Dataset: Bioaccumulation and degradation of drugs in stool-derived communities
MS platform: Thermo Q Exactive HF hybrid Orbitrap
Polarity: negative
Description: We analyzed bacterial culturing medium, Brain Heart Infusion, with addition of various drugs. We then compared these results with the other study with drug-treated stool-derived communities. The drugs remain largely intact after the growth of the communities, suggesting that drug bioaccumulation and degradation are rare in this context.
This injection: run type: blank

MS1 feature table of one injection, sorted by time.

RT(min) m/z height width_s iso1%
0.48 231.1237 2.0e5 2 -
0.48 165.0551 1.7e5 2 -
0.48 109.0651 9.4e4 3 -
0.48 221.0817 3.4e4 4 -
0.49 141.0914 2.5e5 3 -
0.49 181.0865 2.0e5 2 -
0.49 197.0451 1.2e5 2 -
0.49 260.9704 1.1e5 2 -
0.49 111.0080 9.5e4 4 -
0.49 401.0585 7.5e4 3 -
0.49 114.0552 6.1e4 16 -
0.49 188.9413 5.2e4 19 -
0.49 308.8639 5.0e4 2 -
0.49 379.0405 4.2e4 3 -
0.50 95.0493 1.3e5 2 -
0.50 329.1972 5.9e4 2 -
0.50 195.0659 4.3e4 3 -
0.50 264.9919 3.7e4 3 -
0.50 302.9811 2.0e5 2 -
0.50 125.0964 1.7e5 4 -
0.50 111.0807 1.6e5 3 -
0.50 167.0708 1.4e5 4 -
0.50 193.0502 7.7e4 2 -
0.50 123.0807 7.6e4 3 -
0.50 341.0046 7.3e4 16 -
0.50 256.1919 5.0e4 2 -
0.51 272.9706 1.2e5 2 -
0.51 125.0236 8.8e4 2 -
0.51 315.2178 7.2e4 2 -
0.51 210.9995 7.0e4 19 -
0.51 405.0175 5.8e4 5 -
0.51 222.9997 5.8e4 17 -
0.51 387.0911 5.4e4 2 -
0.51 218.1113 5.1e4 3 -
0.51 351.0286 4.4e4 3 -
0.52 299.9191 2.0e5 18 -
0.52 155.0344 1.3e5 3 -
0.52 149.0023 9.4e4 71 -
0.52 401.1069 8.0e4 4 -
0.53 271.0825 1.6e5 6 -
0.53 301.2023 1.1e5 3 -
0.53 329.0856 8.8e4 2 -
0.53 331.1020 5.4e4 4 -
0.53 274.1016 5.3e4 6 -
0.53 177.0399 3.9e4 3 -
0.53 299.9943 1.6e5 3 -
0.53 256.1125 1.5e5 2 -
0.53 301.0383 9.5e4 2 -
0.53 283.0817 9.1e4 2 -
0.53 287.1866 6.8e4 3 -
0.53 287.0131 5.6e4 20 -
0.53 387.1282 4.4e4 3 -
0.53 417.0365 4.3e4 9 -
0.53 437.0246 4.2e4 8 -
0.53 295.0209 3.9e4 2 -
0.53 413.0255 3.2e4 5 -
0.54 241.9887 2.1e5 3 -
0.54 273.0596 1.4e5 2 -
0.54 216.9802 1.4e5 3 -
0.54 171.0107 1.2e5 3 -
0.54 303.9891 1.2e5 2 -
0.54 375.1297 1.1e5 2 -
0.54 341.1227 9.6e4 3 -
0.54 184.0657 8.8e4 3 -
0.54 353.9711 8.4e4 2 -
0.54 141.0161 8.1e4 5 -
0.54 315.0174 7.8e4 2 -
0.54 389.1445 7.5e4 4 -
0.54 301.0543 6.2e4 3 -
0.54 285.0168 5.9e4 29 -
0.54 359.1350 5.8e4 4 -
0.54 347.0337 5.5e4 17 -
0.54 373.1125 5.4e4 3 -
0.54 345.1185 5.4e4 4 -
0.54 317.0232 5.3e4 18 -
0.54 313.0114 4.7e4 6 -
0.54 461.2026 4.5e4 2 -
0.55 229.0716 2.4e5 6 -
0.55 259.0824 1.9e5 7 -
0.55 217.0715 1.8e5 8 -
0.55 372.0514 1.3e5 2 -
0.55 261.1345 1.3e5 4 -
0.55 204.9719 1.2e5 3 -
0.55 241.9524 1.2e5 2 -
0.55 419.0655 1.1e5 2 -
0.55 231.0681 8.7e4 2 -
0.55 304.9964 7.6e4 2 -
0.55 284.9392 7.5e4 3 -
0.55 295.0412 6.6e4 3 -
0.55 274.9961 6.4e4 18 -
0.55 85.0286 2.0e5 3 -
0.55 273.0069 1.4e5 2 -
0.55 267.0875 1.0e5 4 -
0.55 221.0665 9.1e4 6 -
0.55 404.9214 7.3e4 4 -
0.55 164.0347 3.8e4 5 -
0.56 207.9308 1.8e5 18 -
0.56 259.1552 1.7e5 4 -
0.56 203.1285 1.4e5 3 -
0.56 193.0088 6.0e4 21 -
0.56 200.0925 4.6e4 8 -
0.56 243.0062 4.4e4 3 -
0.56 106.0402 3.9e4 5 -
0.56 361.0118 3.5e4 8 -
0.56 445.0314 3.5e4 3 -
0.57 71.0129 1.1e5 4 -
0.57 186.1131 6.5e4 3 -
0.57 233.9359 5.3e4 3 -
0.57 286.9861 2.2e5 3 -
0.57 185.0452 8.9e4 3 -
0.57 345.0804 5.4e4 2 -
0.57 360.8811 4.3e4 9 -
0.57 275.8798 3.9e4 6 -
0.58 247.1188 2.2e5 5 -
0.58 257.0667 7.7e4 6 -
0.58 331.0123 5.6e4 2 -
0.58 190.9932 5.2e4 11 -
0.58 164.0159 4.6e4 3 -
0.58 326.8301 4.1e4 8 -
0.58 244.9855 4.1e4 16 -
0.58 112.9918 3.6e4 2 -
0.58 121.0399 3.3e4 3 -
0.59 315.8333 5.4e4 10 -
0.59 172.8674 4.8e4 10 -
0.59 207.0507 4.5e4 8 -
0.59 283.0013 4.2e4 11 -
0.59 343.0211 3.7e4 8 -
0.59 329.0061 3.1e4 4 -
0.60 202.9645 2.0e5 3 -
0.60 369.1214 1.7e5 4 -
0.60 318.1242 1.7e5 3 -
0.60 401.0584 1.3e5 3 -
0.60 115.0756 1.2e5 3 -
0.60 248.9622 9.4e4 3 -
0.60 375.0273 3.4e4 6 -
0.60 73.0286 7.7e4 3 -
0.60 339.8383 6.7e4 21 -
0.60 187.9283 4.2e4 8 -
0.60 150.0013 3.7e4 6 -
0.61 359.0963 1.3e5 5 -
0.61 345.0281 8.6e4 5 -
0.61 301.0018 5.9e4 6 -
0.61 146.9702 5.4e4 12 -
0.61 68.0132 5.1e4 15 -
0.61 125.0236 5.0e4 4 -
0.61 285.0002 4.8e4 5 -
0.61 201.1241 4.7e4 10 -
0.61 138.9061 4.6e4 9 -
0.61 285.0371 4.3e4 3 -
0.61 100.9526 4.1e4 10 -
0.61 126.0188 4.0e4 3 -
0.61 140.0346 3.9e4 8 -
0.61 206.9882 3.2e4 3 -
0.62 140.9852 1.4e5 2 -
0.62 308.0990 9.7e4 6 -
0.62 91.0195 6.2e4 6 -
0.62 369.0358 5.7e4 17 -
0.62 321.8722 5.6e4 15 -
0.62 190.9788 5.4e4 5 -
0.62 180.9725 4.3e4 12 -
0.62 367.0210 4.0e4 7 -
0.62 173.0225 3.7e4 1 -
0.62 218.9883 3.7e4 8 -
0.62 340.8545 3.3e4 3 -
0.62 189.0401 3.2e4 1 -
0.62 234.1578 2.7e4 3 -
0.62 258.9160 2.5e5 11 -
0.62 394.1733 1.1e5 4 -
0.62 307.8562 9.9e4 11 -
0.62 170.8703 9.4e4 7 -
0.62 445.1708 7.6e4 8 -
0.62 335.8912 7.4e4 10 -
0.62 308.8640 4.2e4 8 -
0.62 317.8303 4.1e4 11 -
0.62 307.0197 4.0e4 4 -
0.62 155.0344 3.8e4 6 -
0.62 482.7894 3.3e4 5 -
0.62 265.0306 3.2e4 3 -
0.63 180.8991 2.4e5 11 -
0.63 340.8358 1.3e5 9 -
0.63 182.8961 8.0e4 11 -
0.63 334.9978 6.2e4 2 -
0.63 229.0094 4.5e4 11 -
0.63 330.8070 3.4e4 8 -
0.63 110.0239 3.4e4 3 -
0.63 295.0208 3.2e4 4 -
0.63 242.9897 2.9e4 3 -
0.63 386.8414 2.4e5 10 15
0.63 136.9090 1.3e5 10 -
0.63 137.0349 8.8e4 19 -
0.63 334.8635 4.9e4 9 -
0.63 192.9324 4.4e4 10 -
0.63 155.8735 3.4e4 10 -
0.63 276.9653 3.0e4 2 -
0.64 131.0342 1.1e5 6 -
0.64 303.1451 5.1e4 4 -
0.64 194.9051 5.1e4 6 -
0.64 384.8458 3.3e4 6 -
0.64 408.8234 3.2e4 4 -
0.64 315.0086 3.0e4 2 -
0.64 94.9798 3.0e4 1 -
0.64 225.0155 2.7e4 3 -
0.65 140.9852 1.4e5 2 -
0.65 120.0559 3.0e4 4 -
0.65 336.9931 2.9e4 4 -
0.65 191.9278 6.9e4 11 -
0.65 248.8870 5.0e4 9 -
0.65 233.0042 3.9e4 10 -
0.65 401.0420 3.3e4 8 -
0.66 248.9218 1.6e5 8 -
0.66 143.8644 8.0e4 6 -
0.66 191.0557 7.7e4 6 -
0.66 138.9868 4.9e4 9 -
0.66 235.0198 4.2e4 10 -
0.66 325.8622 3.6e4 7 -
0.66 435.0274 3.5e4 3 -
0.66 345.0172 3.4e4 2 -
0.66 326.9033 3.1e4 5 -
0.66 404.8462 2.8e4 3 -
0.67 244.9753 1.5e5 3 -
0.67 101.0599 7.0e4 2 -
0.67 337.8613 4.5e4 7 -
0.67 225.8971 3.9e4 10 -
0.67 399.0267 3.4e4 4 -
0.67 327.0271 3.2e4 4 -
0.67 349.0300 3.1e4 4 -
0.67 301.0482 2.6e4 4 -
0.67 168.8864 1.5e5 5 -
0.67 225.0613 4.6e4 13 -
0.67 366.8571 4.3e4 5 -
0.67 403.8313 4.0e4 4 -
0.67 265.8507 3.9e4 6 -
0.67 186.8972 3.6e4 3 -
0.67 110.9749 3.6e4 7 -
0.67 379.0399 3.6e4 6 -
0.67 186.9335 3.1e4 4 -
0.67 86.0239 2.9e4 3 -
0.68 146.9652 2.3e5 5 -
0.68 224.9086 1.8e5 5 -
0.68 140.9852 1.5e5 1 -
0.68 141.8673 1.0e5 8 -
0.68 91.0193 7.6e4 3 -
0.68 212.8843 6.8e4 4 -
0.68 90.9876 6.5e4 6 -
0.68 265.0107 5.8e4 13 -
0.68 103.9193 5.7e4 12 -
0.68 262.0020 5.2e4 9 -
0.68 190.8815 5.2e4 4 -
0.68 267.8743 5.2e4 4 -
0.68 109.0099 5.0e4 10 -
0.68 105.0164 3.5e4 6 -
0.68 175.9807 3.2e4 3 -
0.68 233.9358 3.1e4 4 -
0.69 197.8894 1.7e5 7 -
0.69 163.9282 1.4e5 6 -
0.69 239.9030 9.6e4 11 -
0.69 195.9055 5.7e4 3 -
0.69 122.8933 4.8e4 4 -
0.69 193.1392 4.2e4 6 -
0.69 124.9542 3.9e4 8 -
0.69 92.9191 3.6e4 8 -
0.69 317.0427 3.5e4 2 -
0.69 240.9252 3.2e4 5 -
0.69 258.9915 2.8e4 2 -
0.69 302.9810 1.2e5 8 -
0.69 292.8964 1.1e5 5 -
0.69 197.9628 9.6e4 7 -
0.69 275.9061 8.6e4 5 -
0.69 339.0209 8.3e4 7 -
0.69 243.8991 6.4e4 3 -
0.69 233.9705 5.3e4 10 -
0.69 129.9750 4.7e4 4 -
0.69 225.0379 4.6e4 4 -
0.69 353.8489 4.6e4 6 -
0.69 153.8993 4.6e4 5 -
0.69 376.8123 4.3e4 9 -
0.69 290.8537 3.9e4 2 -
0.69 205.9229 3.8e4 3 -
0.69 238.9949 3.5e4 7 -
0.69 319.9711 2.8e4 3 -
0.69 292.9523 2.7e4 1 -
0.69 340.8546 2.5e4 2 -
0.70 191.8547 1.1e5 7 -
0.70 85.0286 8.6e4 3 -
0.70 199.8864 5.4e4 8 -
0.70 146.9053 5.1e4 6 -
0.70 326.1875 3.9e4 1 -
0.70 112.0032 3.5e4 6 -
0.70 111.0079 1.9e5 4 -
0.70 189.0400 1.4e5 4 -
0.70 185.8652 6.4e4 6 -
0.70 238.8581 5.9e4 9 -
0.70 278.0680 5.0e4 4 -
0.70 170.8835 3.6e4 3 -
0.70 108.0446 3.5e4 4 -
0.70 380.0239 3.1e4 3 -
0.71 265.8773 1.5e5 6 -
0.71 132.9228 3.5e4 3 -
0.71 180.0271 3.1e4 2 -
0.71 226.9781 7.1e4 8 -
0.71 112.9893 6.9e4 11 -
0.71 110.0239 4.5e4 3 -
0.71 98.9549 4.4e4 10 -
0.71 79.9564 3.3e4 6 -
0.72 113.0076 1.8e5 4 -
0.72 188.9487 1.6e5 2 -
0.72 157.0111 6.0e4 4 -
0.72 61.9786 5.2e4 6 -
0.72 190.9780 5.1e4 3 -
0.72 312.9650 3.9e4 4 -
0.72 293.0066 3.7e4 4 -
0.72 445.0317 4.1e4 3 -
0.73 362.9927 5.9e4 3 -
0.73 247.1187 5.0e4 4 -
0.73 433.0311 3.2e4 2 -
0.73 162.9980 2.8e4 3 -
0.74 159.0292 1.7e5 7 -
0.74 397.0001 1.4e5 4 -
0.74 429.0369 4.5e4 13 -
0.74 278.1876 3.9e4 3 -
0.75 291.2001 1.8e5 10 25
0.75 305.2157 1.3e5 13 -
0.75 205.0290 9.0e4 11 -
0.75 377.1798 8.3e4 3 -
0.75 97.0286 6.3e4 5 -
0.75 93.0070 6.0e4 19 -
0.75 524.9257 5.4e4 4 -
0.75 356.9997 4.8e4 6 -
0.75 311.0153 4.0e4 8 -
0.75 285.0077 1.1e5 7 -
0.75 237.0355 1.0e5 7 -
0.75 251.0149 7.1e4 4 -
0.75 170.9870 6.6e4 8 -
0.75 320.9808 5.9e4 4 -
0.75 369.0190 5.6e4 13 -
0.75 403.0214 5.5e4 14 -
0.75 379.0225 5.0e4 4 -
0.75 467.0344 4.3e4 3 -
0.75 72.0081 4.0e4 2 -
0.75 140.0345 3.9e4 3 -
0.76 165.0187 1.6e5 5 -
0.76 272.9787 1.5e5 8 -
0.76 261.0980 1.2e5 3 -
0.76 315.0275 9.0e4 10 -
0.76 281.0252 8.9e4 8 -
0.76 403.9350 8.9e4 4 -
0.76 319.0570 8.8e4 8 -
0.76 253.0305 7.1e4 28 -
0.76 200.9977 7.0e4 5 -
0.76 147.0656 6.7e4 6 -
0.76 109.0399 5.7e4 29 -
0.76 375.0280 5.1e4 5 -
0.76 199.0020 4.5e4 4 -
0.76 257.0668 3.5e4 2 -
0.77 223.0196 2.1e5 24 -
0.77 369.0449 2.0e5 2 -
0.77 159.0069 1.8e5 14 -
0.77 337.1067 1.5e5 3 -
0.77 175.0017 1.0e5 8 -
0.77 367.0391 8.7e4 4 -
0.77 500.9600 8.3e4 3 -
0.77 254.9895 7.7e4 4 -
0.77 328.0154 7.6e4 7 -
0.77 395.0346 7.6e4 8 -
0.77 164.9999 7.4e4 8 -
0.77 307.0026 7.4e4 54 -
0.77 231.0509 7.2e4 6 -
0.77 231.0064 7.2e4 7 -
0.77 405.9320 6.5e4 3 -
0.77 104.0246 6.2e4 58 -
0.77 351.0450 6.0e4 19 -
0.77 140.9961 5.7e4 3 -
0.77 238.9945 4.8e4 3 -
0.77 307.0198 4.3e4 6 -
0.77 330.0159 2.3e5 8 -
0.77 268.0599 2.0e5 8 -
0.77 215.0559 1.7e5 19 -
0.77 255.0262 1.4e5 75 -
0.77 96.9592 1.4e5 16 -
0.77 180.0661 1.2e5 12 -
0.77 347.9180 1.1e5 4 -
0.77 319.2311 7.9e4 8 -
0.77 149.9938 7.6e4 63 -
0.77 173.0224 7.3e4 11 -
0.77 343.0209 7.2e4 3 -
0.77 345.0376 6.8e4 5 -
0.77 153.0298 6.0e4 6 -
0.77 751.1115 6.0e4 3 -
0.77 287.0036 5.5e4 4 -
0.77 447.0278 4.9e4 4 -
0.77 128.0318 3.6e4 4 -
0.78 371.0163 1.3e5 7 -
0.78 535.0838 1.3e5 5 -
0.78 474.9431 1.2e5 7 -
0.78 146.9867 9.0e4 6 -
0.78 381.0192 8.1e4 7 -
0.78 117.0742 7.8e4 11 -
0.78 249.0189 7.5e4 5 -
0.78 303.0077 7.3e4 9 -
0.78 466.0895 7.2e4 3 -
